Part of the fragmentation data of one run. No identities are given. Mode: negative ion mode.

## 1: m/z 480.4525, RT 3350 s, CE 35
169.0267 <161>
179.0279 <230>
219.1262 <90>
220.1333 <106>
269.1436 <131>
281.0466 <201>
331.0141 <307>
363.1812 <144>
366.4267 <85>
383.7248 <153>
389.2016 <104>
406.0337 <137>
408.8860 <156>
412.4258 <84>
423.9689 <77>
434.4810 <493>
435.0957 <257>
436.8666 <258>
442.2510 <176>
444.0016 <588>
450.0424 <150>
457.3747 <78>
461.1438 <72>
461.8553 <999>
463.2561 <142>
465.8477 <124>
467.8253 <275>
468.9524 <91>

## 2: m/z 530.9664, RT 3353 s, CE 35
168.9178 <119>
219.1149 <420>
231.0535 <229>
281.1805 <690>
282.0463 <252>
289.1308 <228>
298.2607 <268>
331.1272 <695>
353.2589 <180>
381.0590 <999>
384.4550 <521>
418.3907 <143>
434.4119 <286>
439.5237 <599>
445.6810 <119>
447.0081 <107>
455.0630 <167>
463.2717 <446>
468.5000 <143>
471.2594 <156>
485.1575 <819>
487.4923 <192>
503.4049 <284>
512.0750 <279>
513.0560 <793>
513.6613 <268>
520.1030 <131>
521.3591 <400>

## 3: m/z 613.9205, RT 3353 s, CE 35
271.1326 <89>
357.2588 <106>
440.8860 <78>
477.4383 <73>
478.1141 <116>
499.1498 <83>
510.0763 <137>
511.0556 <219>
521.4158 <46>
526.2988 <51>
540.2415 <150>
546.0988 <291>
563.2244 <94>
567.2667 <213>
568.5236 <72>
569.7307 <662>
570.7676 <105>
572.6962 <83>
578.4791 <69>
579.3874 <67>
594.0686 <91>
595.5939 <999>
596.5624 <80>

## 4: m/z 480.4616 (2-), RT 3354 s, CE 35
169.9009 <514>
219.0669 <376>
255.3082 <378>
281.0196 <454>
319.2118 <169>
326.4993 <257>
330.9901 <391>
353.8213 <169>
378.0360 <218>
392.5126 <183>
414.8896 <171>
418.2486 <95>
420.1148 <330>
421.4515 <219>
422.2955 <399>
424.2153 <439>
433.4944 <219>
434.1904 <981>
434.8767 <661>
436.3672 <219>
437.1406 <859>
441.1435 <171>
444.1793 <145>
454.9620 <255>
459.6407 <157>
462.0399 <999>
463.3253 <614>
471.4508 <651>

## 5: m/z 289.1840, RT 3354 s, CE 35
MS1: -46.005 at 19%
197.0555 <34>
215.1492 <42>
217.1866 <24>
253.2033 <37>
271.2363 <999>

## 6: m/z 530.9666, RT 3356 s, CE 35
209.0774 <208>
224.1366 <179>
269.0821 <400>
281.1675 <953>
317.1797 <313>
330.9977 <303>
331.9648 <436>
360.0582 <373>
371.2838 <160>
380.9891 <467>
416.2881 <169>
433.3086 <513>
434.2441 <368>
443.0983 <170>
467.2364 <220>
471.3226 <633>
484.8270 <973>
485.4727 <521>
486.8273 <473>
487.7896 <265>
494.2791 <236>
495.0577 <425>
500.5172 <256>
508.7377 <999>
511.2567 <457>
512.5919 <412>
513.2790 <404>
521.3597 <859>

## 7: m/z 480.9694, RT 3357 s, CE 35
161.1579 <213>
195.2083 <139>
219.8778 <127>
258.1128 <127>
259.2960 <245>
281.0023 <562>
331.0973 <246>
351.0869 <237>
367.2358 <151>
385.4526 <127>
393.2412 <187>
413.3621 <843>
419.4045 <684>
435.1139 <999>
437.3665 <163>
448.1222 <258>
450.4287 <414>
453.1631 <127>
457.5196 <630>
460.8880 <257>
462.2065 <325>

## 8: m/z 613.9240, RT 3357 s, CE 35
296.1293 <295>
313.3119 <203>
346.0222 <90>
381.9385 <161>
397.9573 <213>
463.1481 <286>
466.7626 <110>
469.9506 <161>
478.9907 <131>
499.9770 <120>
525.5236 <675>
530.2776 <172>
537.4590 <387>
545.9174 <112>
555.5816 <251>
556.3903 <401>
567.1683 <456>
568.0774 <771>
578.0384 <100>
581.3997 <613>
591.4000 <398>
593.9713 <205>
595.7463 <999>
599.0616 <120>
604.0621 <627>

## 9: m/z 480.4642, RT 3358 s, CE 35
169.0535 <999>
240.9408 <126>
281.0376 <299>
310.9870 <142>
322.6553 <205>
323.9513 <108>
331.0257 <446>
332.0329 <163>
388.3223 <391>
395.7965 <320>
396.7390 <101>
400.3051 <108>
412.1889 <510>
412.9784 <332>
415.8764 <201>
418.1528 <382>
418.9828 <203>
434.1987 <380>
435.0821 <622>
436.0792 <547>
437.0048 <363>
448.3613 <292>
451.9987 <99>
460.0338 <448>
462.0861 <593>
462.7802 <462>
464.9123 <343>
471.3724 <163>

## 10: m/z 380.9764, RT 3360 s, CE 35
169.0890 <192>
217.2168 <55>
223.1194 <60>
231.2380 <67>
242.9765 <106>
269.1927 <67>
277.1760 <123>
278.7270 <67>
284.6853 <164>
291.1385 <191>
293.1046 <166>
295.3154 <119>
297.0384 <110>
319.2966 <408>
322.3963 <189>
323.1976 <210>
323.9897 <73>
334.7525 <785>
336.2087 <141>
337.0261 <790>
341.0439 <227>
344.3281 <202>
347.2629 <85>
348.9830 <99>
353.0801 <207>
361.2369 <125>
362.2206 <879>
363.1656 <999>

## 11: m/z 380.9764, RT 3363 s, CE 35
119.0849 <110>
139.0790 <91>
168.9822 <155>
198.8847 <78>
235.2354 <54>
248.9897 <171>
276.0421 <170>
276.7401 <78>
290.1986 <60>
296.1415 <204>
301.3112 <138>
313.8046 <90>
333.3580 <103>
334.3172 <91>
335.3098 <125>
336.4120 <220>
337.1392 <482>
339.1677 <200>
342.9757 <110>
350.0121 <60>
357.7327 <195>
361.0038 <651>
362.2916 <606>
363.2516 <999>
364.1960 <426>

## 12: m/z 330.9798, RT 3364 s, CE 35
98.9239 <32>
121.1196 <21>
145.1518 <22>
147.0148 <31>
212.9361 <28>
215.1292 <32>
234.8711 <45>
243.2761 <29>
245.1958 <23>
257.1861 <25>
267.2171 <34>
270.1927 <21>
271.3090 <81>
285.0915 <56>
287.3062 <45>
290.0644 <24>
295.1373 <141>
301.2803 <23>
303.2053 <77>
313.1465 <999>
314.6744 <32>

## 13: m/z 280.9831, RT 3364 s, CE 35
177.2127 <46>
223.0733 <29>
234.9231 <83>
237.0448 <431>
261.0383 <31>
262.9966 <755>
265.1140 <999>

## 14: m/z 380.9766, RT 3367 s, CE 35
118.9445 <72>
231.1625 <53>
248.8924 <48>
255.1573 <135>
273.1567 <64>
281.1939 <72>
291.0811 <203>
295.0885 <187>
308.8393 <53>
313.0864 <100>
319.3770 <176>
337.0297 <402>
347.3717 <48>
351.0712 <68>
362.2579 <999>
362.9093 <547>
363.6657 <301>
367.0893 <97>

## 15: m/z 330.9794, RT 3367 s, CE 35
249.1133 <32>
263.1313 <49>
269.3029 <90>
271.2486 <29>
273.2693 <26>
285.1757 <147>
287.1895 <108>
295.2994 <57>
303.0185 <59>
313.1795 <999>

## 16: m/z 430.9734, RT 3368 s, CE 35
168.8133 <158>
231.0505 <265>
254.7538 <166>
271.0587 <199>
280.9561 <355>
285.1692 <167>
313.3334 <138>
314.7111 <281>
317.1388 <151>
327.9511 <293>
329.7450 <366>
338.2842 <385>
341.1506 <238>
351.1463 <140>
371.3781 <296>
384.1072 <151>
385.4372 <741>
386.9237 <999>
389.6935 <466>
394.0291 <253>
398.1902 <249>
404.3506 <208>
408.8081 <168>
410.3200 <199>
411.3858 <228>
412.0223 <130>
412.9833 <549>
413.7722 <312>

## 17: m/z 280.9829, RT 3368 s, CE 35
193.1626 <38>
199.8108 <27>
201.2162 <24>
235.1762 <39>
237.0401 <326>
239.2049 <34>
241.0644 <64>
253.1375 <39>
263.0601 <679>
263.7796 <32>
265.0775 <999>
277.0620 <23>

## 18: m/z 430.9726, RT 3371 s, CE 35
168.8202 <148>
219.0628 <235>
224.0043 <118>
229.1060 <103>
231.1299 <172>
241.2094 <83>
281.1030 <269>
282.9984 <195>
344.3357 <63>
346.9110 <143>
355.0222 <63>
357.2769 <448>
363.3624 <63>
367.1413 <109>
369.2270 <205>
370.2854 <118>
371.1414 <74>
372.3957 <85>
376.1590 <196>
384.4642 <250>
385.3351 <374>
387.2635 <592>
390.9416 <88>
395.3625 <398>
402.8093 <299>
411.1669 <276>
413.4810 <999>
414.2026 <88>

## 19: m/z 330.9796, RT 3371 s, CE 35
144.1522 <33>
173.0938 <31>
180.9275 <26>
211.1360 <25>
214.9743 <33>
216.9517 <23>
234.8783 <135>
241.0757 <46>
267.2428 <53>
272.9306 <20>
281.1049 <24>
285.1719 <133>
287.3453 <91>
295.3209 <40>
297.1470 <41>
311.1595 <36>
312.2637 <126>
313.2920 <999>
316.8925 <26>
327.3224 <29>

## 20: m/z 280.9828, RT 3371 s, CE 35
96.9856 <37>
150.8604 <22>
235.1259 <51>
237.0828 <311>
261.1803 <33>
263.0690 <821>
265.1403 <999>

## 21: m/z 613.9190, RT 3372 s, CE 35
338.1201 <233>
351.9866 <104>
408.4974 <147>
422.2169 <114>
439.4816 <158>
477.3672 <221>
478.3235 <334>
481.2437 <126>
523.1050 <104>
525.3992 <190>
537.9323 <277>
549.3251 <414>
551.3980 <919>
555.2297 <262>
556.3720 <318>
568.1232 <710>
578.2186 <168>
579.8520 <999>
581.4963 <158>
587.3248 <147>
593.7885 <200>
595.2318 <622>
595.9275 <230>

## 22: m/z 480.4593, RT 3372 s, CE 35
169.0315 <119>
218.9911 <212>
252.2021 <128>
281.1870 <999>
301.0932 <128>
310.1947 <110>
331.1496 <435>
337.1313 <258>
341.3358 <471>
365.3859 <63>
374.4120 <156>
376.9349 <212>
395.8637 <221>
412.7052 <100>
421.4267 <240>
434.2130 <769>
435.0556 <211>
437.3476 <689>
438.1219 <109>
438.9555 <240>
441.8545 <119>
443.3904 <390>
444.1588 <570>
460.8792 <526>
462.9748 <425>
465.1032 <516>

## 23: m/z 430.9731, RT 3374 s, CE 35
134.8632 <130>
156.0230 <130>
169.0674 <119>
174.8289 <125>
190.0655 <202>
197.1968 <103>
257.1279 <130>
280.9809 <402>
283.0835 <103>
324.0280 <136>
340.2433 <152>
342.8949 <163>
359.3033 <165>
362.0555 <99>
366.0199 <147>
371.1210 <259>
373.2601 <140>
385.1038 <999>
386.3831 <238>
387.1837 <426>
390.0764 <103>
392.1289 <195>
394.1743 <125>
398.3643 <119>
403.1113 <174>
412.2358 <265>
413.2024 <959>
414.3221 <167>

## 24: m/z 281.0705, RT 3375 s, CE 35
207.2627 <22>
223.2706 <25>
235.1796 <55>
237.0648 <631>
261.2057 <42>
263.0579 <700>
265.0280 <999>
277.0678 <35>

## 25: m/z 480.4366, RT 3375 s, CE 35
212.7579 <92>
223.2321 <112>
230.8503 <220>
243.1346 <545>
251.0657 <148>
281.0565 <532>
300.9435 <190>
309.8932 <150>
331.1371 <845>
337.3448 <127>
352.1733 <126>
392.2866 <126>
393.9098 <374>
407.0044 <83>
411.8541 <412>
427.3987 <187>
434.2482 <999>
436.7742 <260>
438.0517 <152>
440.3779 <76>
443.7760 <77>
444.9524 <155>
452.8598 <90>
460.1736 <105>
462.6662 <384>
465.0631 <151>
466.9132 <55>
471.4935 <150>

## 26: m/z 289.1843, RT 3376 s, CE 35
245.1353 <34>
271.2583 <999>

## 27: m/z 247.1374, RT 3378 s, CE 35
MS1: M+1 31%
229.1230 <999>

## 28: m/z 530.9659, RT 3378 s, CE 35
215.2512 <108>
281.0028 <402>
317.1947 <34>
331.0720 <313>
335.3798 <43>
358.2124 <215>
403.2181 <102>
410.1752 <64>
435.2202 <34>
451.4041 <58>
470.2543 <44>
471.1693 <323>
484.7275 <140>
487.3076 <147>
495.4536 <327>
497.4432 <46>
511.1586 <47>
513.2479 <999>

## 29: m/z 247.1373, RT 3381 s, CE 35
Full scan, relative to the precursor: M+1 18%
229.1226 <999>
231.1642 <21>

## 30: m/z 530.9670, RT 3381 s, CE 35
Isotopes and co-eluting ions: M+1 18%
168.9327 <230>
217.2120 <85>
268.8091 <127>
273.2118 <232>
331.1846 <529>
339.1064 <106>
341.1507 <163>
344.1163 <219>
372.3464 <105>
380.9725 <679>
406.8914 <85>
429.3164 <94>
431.2849 <118>
433.9583 <132>
437.2696 <370>
452.4568 <98>
466.3660 <99>
467.5334 <105>
469.4017 <190>
485.3520 <546>
487.1492 <209>
492.9080 <106>
493.5670 <304>
496.0350 <119>
510.2571 <205>
512.1048 <190>
513.1947 <999>
514.2349 <107>

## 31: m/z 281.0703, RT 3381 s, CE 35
207.1126 <36>
219.1538 <30>
235.0146 <68>
237.0305 <337>
239.1602 <21>
263.2766 <643>
265.1046 <999>

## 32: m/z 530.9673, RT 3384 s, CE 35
232.2203 <215>
269.2071 <180>
281.0712 <394>
325.3683 <158>
330.9724 <841>
384.8182 <410>
413.2197 <157>
434.4045 <428>
435.3491 <646>
441.7302 <347>
445.1486 <158>
463.8813 <307>
471.3707 <274>
473.5322 <412>
484.5054 <999>
485.2659 <917>
485.9229 <169>
486.8350 <449>
487.5423 <468>
489.0518 <227>
491.1429 <151>
493.3699 <319>
494.2669 <545>
500.9796 <150>
503.0252 <216>
512.9815 <382>
514.9818 <170>
522.1175 <489>

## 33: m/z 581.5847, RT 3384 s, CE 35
281.2730 <170>
318.7650 <60>
331.0684 <159>
365.1053 <94>
377.4065 <122>
381.0760 <327>
393.3231 <281>
407.3646 <129>
430.9641 <101>
434.3139 <101>
447.8900 <136>
459.1387 <101>
476.1529 <94>
501.3821 <714>
513.5782 <157>
519.8835 <197>
521.1989 <198>
526.9834 <207>
532.7504 <101>
535.9961 <198>
537.1058 <291>
537.7426 <117>
540.7598 <338>
544.3012 <94>
545.5620 <82>
560.9241 <60>
563.3931 <999>
564.0290 <135>

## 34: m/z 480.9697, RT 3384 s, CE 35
159.1725 <126>
169.0394 <245>
203.8651 <100>
217.1380 <188>
231.0058 <75>
245.0502 <313>
252.0309 <186>
256.9540 <245>
281.2183 <234>
288.3313 <170>
302.1374 <159>
331.2242 <416>
352.1468 <176>
385.2213 <202>
396.1222 <288>
413.1435 <311>
419.1277 <475>
422.8801 <176>
434.7636 <399>
435.3706 <338>
436.3129 <999>
440.6969 <427>
443.3163 <117>
447.1867 <101>
461.2488 <349>
462.4781 <597>
463.1645 <251>

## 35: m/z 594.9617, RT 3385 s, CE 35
253.1713 <31>
290.3603 <42>
405.4798 <24>
449.1230 <54>
453.2535 <27>
467.1479 <27>
508.7008 <28>
531.1729 <999>
535.5288 <66>
548.4892 <55>
549.3902 <123>
550.2821 <41>
550.9575 <23>
554.9445 <48>
559.3151 <21>
575.0187 <100>

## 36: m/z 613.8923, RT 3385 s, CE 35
240.9726 <395>
280.8617 <298>
395.2937 <158>
410.2211 <150>
427.3157 <477>
437.2311 <243>
465.2606 <137>
468.5098 <202>
478.5138 <94>
518.1792 <158>
523.4928 <148>
526.0351 <320>
553.3779 <470>
563.3957 <204>
567.4354 <608>
569.2545 <736>
577.9583 <719>
593.8884 <836>
595.1616 <999>
596.2629 <804>

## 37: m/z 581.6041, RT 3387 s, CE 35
168.9555 <395>
225.0820 <228>
241.8567 <263>
331.0753 <329>
372.3014 <329>
381.2153 <707>
405.0422 <277>
407.3461 <363>
414.1506 <198>
429.2923 <595>
435.4780 <579>
452.0812 <262>
461.2442 <212>
501.3019 <211>
508.0624 <379>
509.5535 <312>
512.7048 <999>
519.6728 <948>
527.3055 <734>
534.8841 <212>
535.9713 <987>
538.1660 <701>
546.0742 <245>
552.3338 <585>
561.2783 <228>
562.0458 <779>
563.2908 <763>
572.1385 <545>

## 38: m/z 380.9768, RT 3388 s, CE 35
168.9756 <46>
230.8985 <225>
237.2606 <186>
262.1443 <67>
283.1033 <110>
301.1756 <37>
307.2327 <186>
308.2787 <147>
313.1994 <435>
319.2689 <67>
336.3815 <244>
337.1610 <321>
344.0311 <67>
345.2598 <218>
361.2007 <168>
362.7098 <999>

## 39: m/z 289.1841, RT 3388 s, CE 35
174.9519 <23>
209.2610 <21>
245.1674 <81>
271.1654 <999>
273.1780 <46>

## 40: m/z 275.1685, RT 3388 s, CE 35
230.9801 <26>
254.9609 <30>
257.1881 <999>

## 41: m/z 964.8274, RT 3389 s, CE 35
504.9911 <883>
761.2424 <418>
880.9112 <448>
956.6409 <999>

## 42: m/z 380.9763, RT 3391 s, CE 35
169.1893 <69>
170.0569 <89>
194.0939 <59>
207.1638 <37>
209.2396 <48>
212.0892 <147>
230.9690 <51>
237.1791 <79>
263.1323 <69>
293.0701 <58>
307.2743 <41>
318.1367 <69>
320.2721 <48>
323.2122 <58>
324.2547 <71>
335.0759 <377>
338.9265 <132>
345.0635 <35>
361.1843 <511>
362.2210 <522>
363.1815 <999>
365.4467 <93>

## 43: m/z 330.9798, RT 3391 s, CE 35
112.8885 <26>
116.9171 <24>
175.1920 <27>
185.2224 <36>
207.2141 <33>
227.1422 <46>
235.1022 <136>
240.2412 <37>
243.2543 <44>
255.2600 <37>
256.9344 <41>
270.2363 <68>
271.2712 <72>
272.1973 <46>
273.0714 <56>
282.9843 <50>
285.0677 <513>
287.1249 <252>
289.2614 <70>
291.0956 <37>
293.2468 <23>
295.2709 <191>
311.0095 <232>
313.3700 <999>

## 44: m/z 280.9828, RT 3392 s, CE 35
193.0040 <87>
195.0341 <31>
213.1425 <35>
234.8892 <37>
237.0049 <539>
238.9987 <27>
253.1718 <43>
263.1139 <495>
265.0856 <999>
266.2983 <25>

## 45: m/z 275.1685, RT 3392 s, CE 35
231.0366 <47>
255.1569 <47>
257.2039 <999>
259.0877 <29>

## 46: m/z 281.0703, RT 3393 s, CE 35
153.1723 <21>
212.9622 <40>
236.9618 <489>
238.1554 <38>
244.9103 <39>
263.1293 <545>
265.1126 <999>

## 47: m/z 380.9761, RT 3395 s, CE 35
237.2937 <65>
244.1041 <151>
257.1293 <49>
285.3372 <41>
292.6843 <49>
293.3473 <69>
301.0884 <45>
305.2991 <53>
307.3039 <161>
311.3563 <57>
313.2858 <57>
326.3245 <136>
334.9572 <143>
336.1961 <113>
337.1673 <130>
344.3167 <109>
352.8798 <126>
361.2002 <352>
362.1587 <278>
363.1506 <999>

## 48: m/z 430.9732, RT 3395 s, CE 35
153.1153 <46>
168.9636 <425>
257.2043 <52>
261.1661 <69>
281.0737 <186>
302.3397 <53>
328.8909 <86>
331.0257 <94>
341.3384 <50>
344.9290 <95>
347.1569 <85>
349.3932 <99>
367.4070 <101>
368.1873 <69>
371.1234 <278>
375.1443 <166>
383.4101 <75>
385.2965 <618>
386.3138 <322>
387.2685 <468>
389.3580 <46>
391.1039 <108>
392.4346 <91>
395.2803 <72>
403.0115 <104>
411.1811 <49>
413.0720 <999>
416.1754 <43>

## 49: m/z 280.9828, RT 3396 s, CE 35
201.1094 <54>
218.1292 <27>
219.0356 <38>
235.0212 <103>
237.0830 <528>
261.2718 <27>
263.0742 <984>
265.0836 <999>
266.9149 <52>

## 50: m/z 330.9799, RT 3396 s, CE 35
99.0018 <30>
137.0057 <30>
200.9568 <29>
235.0846 <78>
263.0334 <31>
271.0998 <125>
282.9220 <23>
284.9591 <277>
285.9278 <81>
287.0722 <195>
289.1548 <24>
292.9110 <25>
295.0598 <39>
303.0707 <96>
313.3199 <999>

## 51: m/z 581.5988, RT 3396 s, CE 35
331.2654 <114>
369.3101 <98>
380.7536 <153>
389.4604 <90>
391.3219 <144>
393.2887 <74>
399.2639 <334>
432.2427 <66>
435.1900 <183>
436.2734 <183>
446.4064 <82>
455.8164 <121>
480.9756 <262>
495.0952 <129>
505.3205 <121>
513.8783 <306>
520.3856 <408>
522.4114 <128>
527.9690 <82>
535.3196 <999>
536.7742 <90>
538.0496 <367>
541.2487 <136>
545.9830 <146>
550.9346 <136>
561.0375 <98>
563.8864 <992>
572.3991 <217>

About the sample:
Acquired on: LTQ-FT (Thermo Fisher Scientific)
Sample: a blank or control run
Study: LC-MS analysis of parsley
